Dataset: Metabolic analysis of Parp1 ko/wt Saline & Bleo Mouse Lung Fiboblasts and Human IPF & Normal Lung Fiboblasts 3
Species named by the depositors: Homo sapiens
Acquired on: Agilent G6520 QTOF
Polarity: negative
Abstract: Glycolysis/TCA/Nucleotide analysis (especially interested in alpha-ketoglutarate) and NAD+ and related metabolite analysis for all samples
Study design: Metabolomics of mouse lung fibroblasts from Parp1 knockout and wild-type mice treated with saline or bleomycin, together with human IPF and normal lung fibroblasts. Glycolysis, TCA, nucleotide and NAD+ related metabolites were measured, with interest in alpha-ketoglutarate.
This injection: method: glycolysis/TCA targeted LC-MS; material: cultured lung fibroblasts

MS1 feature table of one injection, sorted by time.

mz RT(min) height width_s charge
857.675 2.07 2.2e3 17 1
674.556 2.07 2.0e3 8 -
613.522 2.07 1.9e3 16 -
755.603 2.07 1.8e3 18 -
721.644 2.07 1.7e3 20 -
584.509 2.07 1.3e3 13 -
633.443 2.08 2.3e3 18 -
736.673 2.08 2.2e3 22 1
637.530 2.08 1.8e3 16 -
459.325 2.08 1.8e3 24 1
807.608 2.08 1.7e3 16 -
626.714 2.08 1.6e3 10 -
553.504 2.08 1.4e3 25 -
757.600 2.08 1.2e3 18 -
712.632 2.10 2.5e3 22 -
614.530 2.10 2.5e3 27 -
713.572 2.10 2.1e3 7 -
590.538 2.10 2.1e3 18 1
373.294 2.10 2.0e3 19 -
562.518 2.10 1.7e3 21 -
641.535 2.10 1.4e3 17 -
615.524 2.10 1.2e3 25 -
781.590 2.10 1.0e3 7 -
367.237 2.10 8.8e2 7 -
578.536 2.10 7.6e2 10 -
543.379 2.10 7.5e2 6 -
642.569 2.12 3.1e3 23 -
638.586 2.12 2.9e3 24 -
661.519 2.12 2.5e3 20 -
305.246 2.12 2.4e3 20 -
697.504 2.12 2.0e3 19 -
430.374 2.12 1.9e3 21 -
554.507 2.12 1.7e3 24 -
445.360 2.12 1.5e3 23 -
616.528 2.12 1.4e3 21 -
336.326 2.12 1.2e3 18 -
756.592 2.12 1.1e3 8 -
475.340 2.12 9.9e2 14 -
785.641 2.12 9.9e2 8 -
597.748 2.12 8.7e2 10 -
